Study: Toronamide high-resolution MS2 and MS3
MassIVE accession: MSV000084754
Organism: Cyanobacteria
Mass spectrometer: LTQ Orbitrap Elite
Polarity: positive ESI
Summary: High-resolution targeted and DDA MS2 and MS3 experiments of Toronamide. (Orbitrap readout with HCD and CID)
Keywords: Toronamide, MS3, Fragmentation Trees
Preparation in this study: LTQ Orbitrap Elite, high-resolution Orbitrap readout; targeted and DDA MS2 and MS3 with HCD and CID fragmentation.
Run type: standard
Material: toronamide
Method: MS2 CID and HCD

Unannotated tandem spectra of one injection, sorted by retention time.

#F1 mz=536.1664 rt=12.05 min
{"peaks": {"91.0572": 16,"149.0449": 18,"167.0555": 35,"223.0636": 5,"225.0430": 7,"239.0950": 9,"281.0508": 12,"299.0616": 100,"344.9763": 24,"359.0284": 10}}

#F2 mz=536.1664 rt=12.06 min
{"peaks": {"239.0948": 3,"281.0510": 21,"283.0308": 4,"299.0618": 100,"359.0287": 5,"415.0369": 15,"503.1078": 73,"504.1085": 3,"519.1390": 33}}

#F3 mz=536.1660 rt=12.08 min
{"peaks": {"91.0572": 16,"149.0450": 17,"167.0555": 35,"223.0637": 5,"225.0430": 6,"239.0950": 9,"281.0507": 11,"299.0616": 100,"344.9764": 24,"359.0285": 10}}

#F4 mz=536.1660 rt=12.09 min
{"peaks": {"239.0952": 3,"281.0511": 22,"283.0307": 4,"299.0619": 100,"359.0287": 5,"415.0371": 15,"503.1080": 76,"519.1392": 36}}

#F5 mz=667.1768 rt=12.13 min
{"peaks": {"427.9757": 15,"428.9875": 22,"445.0557": 30,"503.0448": 11,"516.9574": 14,"518.0259": 12,"518.9958": 71,"586.8061": 14,"650.9813": 72,"651.9902": 100}}

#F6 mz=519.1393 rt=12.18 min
{"peaks": {"91.0572": 24,"149.0450": 17,"167.0555": 39,"225.0429": 6,"239.0952": 8,"281.0504": 12,"283.0302": 8,"299.0618": 100,"344.9764": 26,"359.0285": 7}}

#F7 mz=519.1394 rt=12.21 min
{"peaks": {"91.0571": 21,"149.0448": 17,"167.0554": 42,"225.0432": 8,"239.0951": 8,"281.0508": 11,"283.0301": 10,"299.0615": 100,"344.9761": 26,"359.0280": 7}}

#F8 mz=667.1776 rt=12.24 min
{"peaks": {"428.0744": 9,"429.0102": 17,"429.9867": 9,"445.0177": 10,"503.0213": 7,"504.0551": 6,"517.0454": 6,"518.9828": 27,"651.0040": 29,"652.0262": 100}}

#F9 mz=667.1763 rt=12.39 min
{"peaks": {"428.0038": 12,"429.0205": 16,"429.9325": 12,"444.9567": 6,"504.0379": 4,"517.9666": 5,"518.9734": 14,"561.0259": 5,"651.0365": 11,"652.0229": 100}}

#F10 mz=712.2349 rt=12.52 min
{"peaks": {"341.0680": 32,"355.0843": 19,"429.0563": 100,"490.0829": 29,"623.9338": 38,"665.8386": 35,"667.0391": 63,"676.2037": 19,"693.8075": 18,"696.9027": 38}}

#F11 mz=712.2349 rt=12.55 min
{"peaks": {"340.9459": 60,"429.0198": 100,"490.0665": 18,"535.9948": 20,"563.9744": 21,"624.0399": 21,"665.9404": 52,"667.0073": 58,"693.7340": 30,"696.7583": 49}}

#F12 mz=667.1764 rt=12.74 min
{"peaks": {"428.0059": 9,"428.9530": 14,"429.9693": 11,"445.0363": 5,"519.0555": 9,"561.0173": 5,"620.8953": 4,"650.9718": 10,"651.9830": 100,"652.6042": 6}}

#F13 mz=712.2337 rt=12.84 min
{"peaks": {"340.9594": 34,"355.0441": 17,"401.9981": 15,"429.0227": 100,"536.0386": 16,"623.9375": 23,"665.8596": 28,"666.9266": 39,"693.8342": 13,"696.8850": 30}}

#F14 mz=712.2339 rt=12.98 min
{"peaks": {"340.9793": 28,"354.9814": 17,"429.0052": 100,"563.9418": 17,"624.1090": 32,"665.9044": 37,"667.0598": 54,"675.8226": 21,"693.7474": 23,"696.9748": 26}}

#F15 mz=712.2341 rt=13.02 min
{"peaks": {"340.9863": 32,"355.1711": 19,"429.0020": 100,"490.0872": 24,"624.0490": 52,"666.0131": 52,"667.0211": 45,"675.8264": 17,"693.9825": 22,"696.9658": 31}}
